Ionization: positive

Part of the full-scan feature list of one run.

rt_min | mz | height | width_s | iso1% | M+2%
7.32 | 207.105 | 3.8e3 | 4 | - | -
7.32 | 442.784 | 3.6e3 | 3 | - | -
7.33 | 423.260 | 9.8e3 | 4 | 34 | -
7.33 | 411.206 | 5.5e3 | 4 | - | -
7.33 | 539.161 | 5.0e3 | 4 | 49 | 46
7.33 | 671.451 | 3.9e3 | 4 | - | -
7.33 | 507.222 | 3.8e3 | 4 | - | -
7.33 | 281.247 | 3.4e3 | 3 | - | -
7.33 | 303.661 | 3.4e3 | 4 | - | -
7.33 | 482.404 | 3.2e3 | 5 | 34 | -
7.33 | 536.406 | 1.7e4 | 4 | - | -
7.33 | 456.225 | 1.0e4 | 4 | 30 | -
7.33 | 423.255 | 1.0e4 | 3 | 33 | -
7.33 | 523.185 | 3.2e3 | 3 | - | -
7.33 | 818.436 | 3.1e3 | 3 | 51 | -
7.34 | 282.631 | 7.3e3 | 2 | - | -
7.34 | 218.151 | 3.8e3 | 2 | - | -
7.35 | 280.095 | 3.6e3 | 14 | - | -
7.36 | 326.304 | 7.0e3 | 4 | 25 | -
7.36 | 311.255 | 3.7e3 | 6 | - | -
7.38 | 425.214 | 5.6e3 | 23 | 27 | -
7.38 | 538.342 | 4.3e3 | 4 | - | -
7.38 | 582.371 | 3.6e3 | 20 | - | -
7.38 | 142.980 | 8.0e3 | 7 | - | -
7.38 | 143.959 | 7.0e3 | 32 | - | -
7.38 | 229.142 | 6.0e3 | 6 | - | -
7.38 | 472.359 | 5.3e3 | 20 | - | -
7.38 | 383.199 | 3.8e3 | 3 | - | -
7.38 | 145.954 | 3.2e3 | 23 | - | -
7.39 | 149.084 | 5.6e3 | 2 | - | -
7.39 | 515.355 | 3.7e3 | 2 | - | -
7.39 | 184.986 | 9.2e3 | 23 | - | -
7.39 | 217.104 | 8.8e3 | 15 | - | -
7.39 | 185.114 | 6.4e3 | 29 | - | -
7.39 | 337.102 | 5.3e3 | 8 | 21 | -
7.40 | 186.980 | 3.7e3 | 20 | - | -
7.40 | 361.234 | 1.6e4 | 19 | 20 | -
7.40 | 552.329 | 1.3e4 | 16 | - | -
7.40 | 751.391 | 9.8e3 | 3 | 41 | 19
7.40 | 150.101 | 3.5e3 | 14 | - | -
7.41 | 496.335 | 4.3e3 | 5 | 20 | -
7.41 | 201.975 | 3.6e3 | 21 | - | -
7.41 | 284.910 | 3.4e3 | 3 | - | -
7.41 | 428.333 | 6.3e3 | 14 | - | -
7.41 | 166.104 | 4.1e3 | 10 | - | -
7.42 | 494.355 | 9.1e3 | 3 | 25 | -
7.42 | 514.324 | 1.7e4 | 4 | - | -
7.42 | 308.188 | 5.5e3 | 2 | 24 | -
7.42 | 515.337 | 5.2e3 | 4 | - | -
7.42 | 163.097 | 3.1e3 | 23 | - | -
7.43 | 538.385 | 1.6e4 | 4 | 24 | -
7.43 | 326.160 | 3.4e3 | 3 | - | -
7.43 | 758.490 | 3.4e3 | 2 | 51 | -
7.43 | 713.441 | 3.0e3 | 25 | - | -
7.44 | 626.390 | 3.1e3 | 6 | - | -
7.44 | 435.180 | 9.6e3 | 5 | 33 | -
7.44 | 574.307 | 4.6e3 | 10 | - | -
7.44 | 218.151 | 4.4e3 | 6 | - | -
7.45 | 560.373 | 7.5e3 | 3 | - | -
7.45 | 536.405 | 7.1e3 | 4 | - | -
7.45 | 467.124 | 4.4e3 | 2 | - | -
7.45 | 471.331 | 3.9e3 | 15 | - | -
7.45 | 752.512 | 3.8e3 | 41 | - | -
7.46 | 383.167 | 1.7e4 | 3 | 24 | -
7.46 | 723.428 | 1.2e4 | 2 | 45 | 12
7.46 | 717.414 | 1.2e4 | 3 | 44 | -
7.46 | 782.559 | 9.0e3 | 3 | 41 | 19
7.46 | 259.166 | 8.7e3 | 2 | - | -
7.46 | 247.167 | 7.1e3 | 4 | 17 | -
7.46 | 115.054 | 6.7e3 | 3 | - | -
7.46 | 273.183 | 5.5e3 | 3 | - | -
7.46 | 718.411 | 5.2e3 | 3 | - | -
7.46 | 558.389 | 5.2e3 | 3 | - | -
7.46 | 131.085 | 4.3e3 | 3 | - | -
7.46 | 808.583 | 4.2e3 | 3 | 52 | -
7.46 | 233.152 | 4.1e3 | 3 | - | -
7.46 | 768.585 | 3.8e3 | 3 | 43 | -
7.46 | 791.420 | 3.8e3 | 2 | - | -
7.46 | 161.132 | 3.7e3 | 3 | - | -
7.46 | 219.135 | 3.5e3 | 3 | - | -
7.46 | 201.162 | 3.3e3 | 3 | - | -
7.46 | 205.122 | 3.1e3 | 4 | - | -
7.46 | 417.254 | 3.1e3 | 3 | - | -
7.46 | 293.225 | 2.3e4 | 3 | - | -
7.46 | 518.359 | 1.3e4 | 4 | 30 | 12
7.46 | 810.590 | 9.6e3 | 3 | - | -
7.46 | 389.181 | 8.6e3 | 3 | 27 | -
7.46 | 269.227 | 8.5e3 | 3 | 20 | -
7.46 | 215.179 | 8.2e3 | 2 | - | -
7.46 | 128.062 | 7.5e3 | 3 | - | -
7.46 | 245.154 | 6.3e3 | 3 | - | -
7.46 | 737.389 | 5.7e3 | 3 | - | -
7.46 | 175.149 | 4.8e3 | 2 | - | -
7.46 | 441.197 | 4.7e3 | 4 | - | -
7.46 | 582.366 | 3.9e3 | 3 | - | -
7.46 | 207.137 | 3.7e3 | 3 | - | -
7.46 | 559.384 | 3.6e3 | 26 | - | -
7.46 | 129.069 | 3.6e3 | 3 | - | -
7.46 | 163.149 | 3.4e3 | 1 | - | -
7.46 | 371.183 | 3.3e3 | 4 | - | -
7.46 | 173.133 | 3.1e3 | 3 | - | -
7.47 | 452.172 | 6.8e3 | 4 | - | -
7.47 | 808.575 | 4.4e3 | 4 | 51 | -
7.47 | 419.202 | 3.4e3 | 5 | - | -
7.47 | 577.517 | 3.3e3 | 16 | - | -
7.47 | 145.103 | 3.3e3 | 4 | - | -
7.47 | 229.142 | 5.1e3 | 2 | - | -
7.47 | 502.329 | 3.4e3 | 4 | - | -
7.47 | 584.403 | 3.2e3 | 3 | - | -
7.48 | 480.344 | 1.5e4 | 4 | 26 | -
7.48 | 562.420 | 7.0e3 | 4 | 31 | -
7.48 | 453.159 | 4.9e3 | 6 | - | -
7.48 | 502.334 | 3.2e3 | 5 | - | -
7.49 | 679.417 | 9.5e3 | 3 | 43 | 12
7.49 | 695.392 | 3.9e3 | 3 | 50 | -
7.49 | 789.612 | 3.2e3 | 3 | - | -
7.50 | 383.277 | 4.3e3 | 8 | - | -
7.50 | 163.097 | 3.6e3 | 4 | - | -
7.50 | 236.070 | 3.0e3 | 5 | - | -
7.51 | 332.333 | 1.7e4 | 2 | - | -
7.51 | 241.883 | 9.3e3 | 2 | - | -
7.51 | 280.095 | 8.8e3 | 6 | - | -
7.51 | 77.037 | 4.4e3 | 1 | - | -
7.51 | 105.068 | 4.1e3 | 2 | - | -
7.51 | 256.263 | 1.3e4 | 4 | 16 | -
7.51 | 229.142 | 6.1e3 | 13 | - | -
7.51 | 218.151 | 3.4e3 | 2 | - | -
7.51 | 189.112 | 3.3e3 | 5 | - | -
7.51 | 713.441 | 3.3e3 | 6 | - | -
7.51 | 384.306 | 3.3e3 | 15 | - | -
7.51 | 167.013 | 3.2e3 | 4 | - | -
7.52 | 133.063 | 4.7e3 | 64 | - | -
7.52 | 403.280 | 4.6e3 | 2 | - | -
7.53 | 378.296 | 8.2e3 | 10 | - | -
7.53 | 318.226 | 6.4e3 | 3 | 34 | -
7.53 | 149.082 | 6.3e3 | 10 | - | -
7.53 | 381.300 | 4.9e3 | 3 | - | -
7.53 | 109.075 | 3.6e3 | 36 | - | -
7.53 | 309.147 | 3.4e3 | 3 | - | -
7.54 | 219.210 | 2.1e4 | 3 | 16 | -
7.54 | 352.178 | 1.8e4 | 3 | 23 | 40
7.54 | 311.151 | 1.7e4 | 2 | 24 | 43
7.54 | 255.232 | 7.5e3 | 3 | - | -
7.54 | 334.205 | 7.5e3 | 2 | 19 | -
7.54 | 293.178 | 5.7e3 | 2 | 20 | -
7.54 | 359.239 | 3.8e3 | 17 | - | -
7.55 | 628.535 | 3.7e3 | 17 | - | -
7.55 | 368.200 | 1.4e4 | 3 | 43 | -
7.55 | 796.541 | 6.0e3 | 2 | - | -
7.55 | 325.138 | 4.5e3 | 3 | - | -
7.55 | 377.685 | 4.5e3 | 3 | - | -
7.55 | 755.494 | 3.3e3 | 2 | 62 | -
7.55 | 574.310 | 3.1e3 | 6 | - | -
7.56 | 455.180 | 1.5e4 | 3 | 24 | -
7.56 | 159.076 | 9.5e3 | 3 | - | -
7.56 | 714.739 | 6.5e3 | 2 | - | -
7.56 | 378.185 | 4.6e3 | 3 | 43 | -
7.56 | 753.361 | 4.5e3 | 3 | 43 | -
7.56 | 473.416 | 4.4e3 | 2 | - | -
7.56 | 484.471 | 4.1e3 | 4 | - | -
7.56 | 529.254 | 3.9e3 | 3 | - | -
7.56 | 735.670 | 1.8e4 | 3 | - | -
7.56 | 804.397 | 9.1e3 | 3 | 55 | -
7.56 | 703.448 | 3.4e3 | 3 | 41 | -
7.57 | 633.516 | 6.9e3 | 3 | 42 | -
7.57 | 777.379 | 4.0e3 | 2 | - | -
7.57 | 788.417 | 3.1e3 | 3 | - | -
7.57 | 411.182 | 1.0e4 | 5 | - | -
7.57 | 787.404 | 7.1e3 | 3 | - | -
7.57 | 256.263 | 4.1e3 | 3 | - | -
7.57 | 443.122 | 3.7e3 | 4 | - | -
7.57 | 496.335 | 3.4e3 | 15 | - | -
7.57 | 472.366 | 3.1e3 | 2 | - | -
7.58 | 687.388 | 2.3e4 | 4 | 44 | -
7.58 | 245.227 | 1.4e4 | 3 | 21 | -
7.58 | 115.054 | 1.1e4 | 3 | - | -
7.58 | 223.170 | 1.1e4 | 3 | - | -
7.58 | 177.164 | 8.8e3 | 4 | - | -
7.58 | 175.148 | 6.9e3 | 3 | - | -
7.58 | 117.069 | 5.2e3 | 3 | - | -
7.58 | 243.210 | 4.4e3 | 4 | - | -
7.58 | 173.132 | 4.2e3 | 3 | - | -
7.58 | 143.085 | 3.8e3 | 3 | - | -
7.58 | 181.123 | 3.7e3 | 4 | - | -
7.58 | 373.218 | 3.6e3 | 3 | - | -
7.58 | 213.162 | 3.3e3 | 3 | - | -
7.58 | 510.448 | 3.1e3 | 3 | - | -
7.58 | 207.138 | 2.3e4 | 3 | 12 | -
7.58 | 669.416 | 2.2e4 | 5 | 37 | -
7.58 | 733.382 | 2.2e4 | 3 | 42 | -
7.58 | 259.206 | 1.5e4 | 3 | 19 | -
7.58 | 217.158 | 1.4e4 | 2 | - | -
7.58 | 128.062 | 1.2e4 | 3 | - | -
7.58 | 717.678 | 1.2e4 | 2 | - | -
7.58 | 203.180 | 1.1e4 | 3 | 17 | -
7.58 | 131.086 | 1.1e4 | 3 | - | -
7.58 | 249.185 | 9.5e3 | 3 | - | -
7.58 | 755.373 | 9.3e3 | 3 | 38 | 108
7.58 | 135.116 | 9.1e3 | 3 | - | -
7.58 | 171.117 | 8.8e3 | 3 | - | -
7.58 | 185.130 | 8.6e3 | 3 | - | -
7.58 | 209.152 | 8.5e3 | 3 | - | -
7.58 | 307.669 | 7.5e3 | 2 | - | -
7.58 | 191.179 | 7.2e3 | 3 | - | -
7.58 | 121.101 | 6.8e3 | 4 | 16 | -
7.58 | 147.116 | 6.6e3 | 3 | - | -
7.58 | 193.123 | 6.6e3 | 3 | - | -
7.58 | 105.069 | 6.4e3 | 3 | - | -
7.58 | 189.127 | 6.4e3 | 3 | - | -
7.58 | 151.148 | 6.3e3 | 3 | - | -
7.58 | 145.100 | 6.3e3 | 3 | - | -
7.58 | 577.518 | 6.3e3 | 14 | 42 | -
7.58 | 149.094 | 6.1e3 | 2 | - | -
7.58 | 161.096 | 5.9e3 | 3 | - | -
7.58 | 609.489 | 5.8e3 | 3 | 39 | -
7.58 | 167.107 | 5.8e3 | 3 | - | -
7.58 | 346.272 | 5.8e3 | 4 | - | -
7.58 | 133.101 | 5.7e3 | 2 | - | -
7.58 | 739.395 | 5.7e3 | 3 | - | -
7.58 | 129.067 | 5.6e3 | 3 | - | -
7.58 | 163.148 | 5.5e3 | 4 | - | -
7.58 | 358.164 | 5.5e3 | 3 | - | -
7.58 | 119.084 | 5.4e3 | 4 | - | -
7.58 | 137.132 | 4.5e3 | 4 | - | -
7.58 | 629.547 | 4.5e3 | 13 | 34 | 28
7.58 | 263.201 | 4.5e3 | 3 | - | -
7.58 | 187.148 | 3.9e3 | 3 | - | -
7.58 | 157.101 | 3.8e3 | 3 | - | -
7.58 | 205.194 | 3.7e3 | 3 | - | -
7.58 | 307.439 | 3.3e3 | 2 | - | -
7.58 | 691.394 | 3.2e3 | 3 | - | -
7.58 | 241.197 | 3.1e3 | 3 | - | -
7.59 | 627.535 | 1.5e4 | 9 | 43 | -
7.59 | 605.548 | 1.5e4 | 15 | 39 | -
7.59 | 783.572 | 1.0e4 | 6 | 38 | -
7.59 | 603.534 | 9.7e3 | 18 | 37 | -
7.59 | 780.551 | 8.1e3 | 3 | - | -
7.59 | 91.054 | 7.4e3 | 3 | - | -
7.59 | 271.282 | 5.8e3 | 3 | - | -
7.59 | 129.070 | 5.6e3 | 4 | - | -
7.59 | 809.583 | 4.9e3 | 4 | - | -
7.59 | 309.769 | 4.8e3 | 2 | - | -
7.59 | 653.438 | 4.1e3 | 4 | 46 | -
7.59 | 546.353 | 4.0e3 | 3 | - | -
7.59 | 836.651 | 3.9e3 | 3 | 48 | -
7.59 | 502.327 | 3.9e3 | 3 | - | -
7.59 | 449.135 | 3.5e3 | 4 | - | -
7.59 | 480.345 | 1.6e4 | 3 | 24 | -
7.59 | 485.188 | 1.3e4 | 4 | 22 | -
7.59 | 689.386 | 1.0e4 | 4 | 40 | -
7.59 | 744.421 | 4.6e3 | 3 | - | -
7.59 | 429.157 | 3.8e3 | 5 | - | -
7.59 | 241.194 | 3.5e3 | 3 | - | -
7.59 | 812.605 | 3.3e3 | 3 | - | -
7.59 | 823.364 | 3.2e3 | 3 | 49 | 52
7.60 | 485.184 | 1.3e4 | 3 | 22 | -
7.60 | 790.558 | 4.1e3 | 13 | 42 | -
7.60 | 429.150 | 3.9e3 | 6 | - | -
7.60 | 553.323 | 3.6e3 | 2 | - | -
7.60 | 313.273 | 8.5e3 | 2 | 22 | -
7.60 | 685.384 | 3.6e3 | 3 | - | -
7.62 | 425.286 | 1.9e4 | 3 | 22 | -
7.62 | 237.222 | 1.1e4 | 3 | - | -
7.62 | 217.104 | 8.7e3 | 6 | - | -
7.63 | 149.084 | 5.7e3 | 3 | - | -
7.63 | 133.063 | 4.3e3 | 3 | - | -
7.64 | 713.435 | 4.5e3 | 4 | - | -
7.64 | 280.098 | 4.2e3 | 6 | - | -
7.64 | 143.959 | 3.7e3 | 3 | - | -
7.64 | 460.273 | 3.2e3 | 4 | - | -
7.65 | 353.232 | 6.7e3 | 3 | - | -
7.65 | 546.484 | 6.2e3 | 5 | - | -
7.65 | 249.181 | 3.8e3 | 3 | - | -
7.65 | 313.255 | 2.2e4 | 3 | 21 | -
7.65 | 385.181 | 9.3e3 | 4 | - | -
7.65 | 295.242 | 4.6e3 | 3 | - | -
7.65 | 331.592 | 4.5e3 | 2 | - | -
7.65 | 739.418 | 3.5e3 | 3 | - | -
7.66 | 727.460 | 1.1e4 | 2 | 49 | -
7.66 | 795.447 | 4.8e3 | 2 | - | -
7.66 | 421.226 | 3.7e3 | 4 | - | -
7.67 | 391.198 | 8.4e3 | 3 | - | -
7.67 | 511.200 | 1.9e4 | 3 | 27 | -
7.67 | 677.449 | 1.0e4 | 3 | 43 | 17
7.67 | 757.389 | 7.6e3 | 3 | - | -
7.67 | 574.384 | 7.3e3 | 3 | 30 | -
7.67 | 746.600 | 5.4e3 | 37 | 44 | -
7.67 | 709.490 | 5.1e3 | 21 | - | -
7.67 | 610.417 | 3.7e3 | 3 | - | -
7.67 | 506.359 | 3.4e3 | 4 | - | -
7.68 | 808.580 | 2.3e4 | 4 | 41 | -
7.68 | 835.662 | 1.6e4 | 4 | - | -
7.68 | 689.400 | 7.5e3 | 3 | 39 | -
7.68 | 203.178 | 7.1e3 | 3 | - | -
7.68 | 303.215 | 6.3e3 | 4 | 28 | -
7.68 | 546.361 | 5.2e3 | 3 | - | -
7.68 | 786.596 | 4.7e3 | 23 | - | -
7.68 | 745.443 | 4.2e3 | 3 | - | -
7.68 | 754.537 | 4.1e3 | 5 | - | -
7.68 | 758.566 | 4.1e3 | 39 | - | -
7.68 | 95.085 | 4.0e3 | 3 | - | -
7.68 | 365.194 | 3.7e3 | 2 | - | -
7.68 | 837.671 | 3.5e3 | 4 | - | -
7.68 | 768.584 | 1.8e4 | 4 | 41 | 14
7.68 | 175.148 | 1.6e4 | 3 | - | -
7.68 | 760.581 | 1.5e4 | 33 | 36 | -
7.68 | 788.615 | 1.5e4 | 18 | 44 | -
7.68 | 639.388 | 1.4e4 | 4 | 38 | 46
7.68 | 161.132 | 1.3e4 | 3 | - | -
7.68 | 263.530 | 1.3e4 | 2 | - | -
7.68 | 189.164 | 1.3e4 | 3 | - | -
7.68 | 147.116 | 1.2e4 | 3 | - | -
7.68 | 193.158 | 1.1e4 | 3 | - | -
7.68 | 149.132 | 1.1e4 | 3 | - | -
7.68 | 179.142 | 1.0e4 | 3 | - | -
7.68 | 133.100 | 1.0e4 | 3 | - | -
7.68 | 207.174 | 9.5e3 | 3 | 16 | -
7.68 | 221.227 | 8.2e3 | 2 | - | -
7.68 | 135.117 | 7.3e3 | 3 | - | -
7.68 | 105.070 | 7.2e3 | 3 | - | -
7.68 | 165.125 | 6.7e3 | 3 | - | -
7.68 | 119.085 | 6.6e3 | 3 | - | -
7.68 | 794.598 | 6.6e3 | 5 | 40 | -
7.68 | 543.474 | 6.5e3 | 2 | 39 | -
7.68 | 91.054 | 5.8e3 | 4 | - | -
7.68 | 121.101 | 5.6e3 | 3 | - | -
7.68 | 518.321 | 5.5e3 | 4 | 30 | -
7.68 | 813.683 | 4.9e3 | 33 | 60 | 30
7.68 | 181.160 | 4.6e3 | 3 | - | -
7.68 | 151.112 | 4.0e3 | 3 | - | -
7.68 | 550.427 | 4.0e3 | 2 | - | -
7.68 | 758.566 | 3.7e3 | 9 | - | -
7.68 | 321.226 | 3.6e3 | 4 | - | -
7.68 | 561.486 | 3.6e3 | 2 | - | -
7.68 | 439.216 | 3.4e3 | 4 | - | -
7.68 | 825.383 | 3.3e3 | 3 | - | -
7.68 | 544.336 | 3.2e3 | 3 | - | -
7.68 | 622.431 | 3.2e3 | 4 | - | -
7.68 | 685.385 | 3.2e3 | 3 | - | -
7.69 | 780.547 | 1.6e4 | 4 | 39 | -
7.69 | 344.243 | 1.1e4 | 4 | 34 | 18
7.69 | 163.149 | 9.8e3 | 4 | - | -
7.69 | 360.220 | 9.5e3 | 4 | - | -
7.69 | 941.601 | 6.4e3 | 3 | - | -
7.69 | 753.583 | 6.0e3 | 4 | - | -
7.69 | 109.101 | 5.5e3 | 2 | - | -
7.69 | 455.164 | 4.6e3 | 3 | - | -
7.69 | 878.581 | 4.4e3 | 5 | - | -
7.69 | 182.961 | 4.3e3 | 100 | - | -
7.69 | 167.142 | 4.2e3 | 3 | - | -
7.69 | 725.548 | 3.9e3 | 4 | 42 | -
7.69 | 756.541 | 3.8e3 | 4 | - | -
7.69 | 158.964 | 3.6e3 | 4 | - | -
7.69 | 806.567 | 3.4e3 | 4 | - | -
7.69 | 365.201 | 3.3e3 | 2 | - | -
7.69 | 177.163 | 3.2e3 | 2 | - | -
7.69 | 259.242 | 3.1e3 | 4 | - | -
7.69 | 707.375 | 2.0e4 | 4 | - | -
7.69 | 621.439 | 1.4e4 | 76 | - | -
7.69 | 469.229 | 8.9e3 | 4 | - | -
7.69 | 341.164 | 7.8e3 | 4 | - | -
7.69 | 709.371 | 7.6e3 | 3 | 35 | 18
7.69 | 775.362 | 7.1e3 | 3 | 42 | 50
7.69 | 695.418 | 6.1e3 | 4 | 44 | -
7.69 | 473.144 | 4.6e3 | 4 | - | -
7.69 | 334.166 | 4.5e3 | 5 | - | -
7.69 | 943.604 | 3.4e3 | 3 | - | -
7.69 | 909.541 | 3.3e3 | 26 | 56 | 36
7.69 | 756.554 | 3.3e3 | 4 | - | -
7.69 | 766.567 | 3.3e3 | 4 | - | -
7.70 | 627.431 | 1.9e4 | 3 | 39 | -
7.70 | 600.397 | 9.3e3 | 3 | 30 | -
7.70 | 742.566 | 3.1e3 | 5 | - | -
7.70 | 578.420 | 5.7e3 | 3 | - | -
7.70 | 850.550 | 4.4e3 | 5 | 43 | -
7.70 | 407.259 | 3.9e3 | 3 | - | -
7.70 | 796.589 | 3.9e3 | 2 | - | -
7.71 | 265.250 | 1.8e4 | 3 | 15 | -
7.71 | 379.282 | 6.8e3 | 3 | 18 | -
7.71 | 441.298 | 4.0e3 | 8 | - | -
7.71 | 357.299 | 2.0e4 | 3 | 21 | -
7.71 | 670.416 | 3.2e3 | 7 | - | -
7.72 | 429.298 | 9.4e3 | 3 | 27 | -
7.72 | 340.296 | 7.0e3 | 3 | - | -
7.73 | 353.265 | 6.1e3 | 3 | - | -
7.73 | 582.369 | 6.0e3 | 17 | - | -
7.73 | 415.230 | 4.8e3 | 3 | - | -
7.73 | 485.356 | 6.1e3 | 3 | - | -
7.75 | 752.515 | 4.4e3 | 33 | 42 | -
7.75 | 220.023 | 3.7e3 | 9 | - | -
7.76 | 672.522 | 3.7e3 | 3 | 37 | -
7.77 | 407.261 | 4.7e3 | 5 | - | -
7.77 | 628.510 | 5.1e3 | 2 | - | -
7.77 | 142.987 | 5.0e3 | 5 | - | -
7.77 | 560.416 | 3.7e3 | 2 | - | -
7.78 | 133.063 | 4.4e3 | 13 | - | -
7.78 | 163.100 | 4.0e3 | 5 | - | -
7.78 | 229.139 | 7.1e3 | 3 | - | -
7.79 | 407.256 | 5.3e3 | 7 | 25 | -
7.79 | 210.128 | 4.6e3 | 3 | - | -
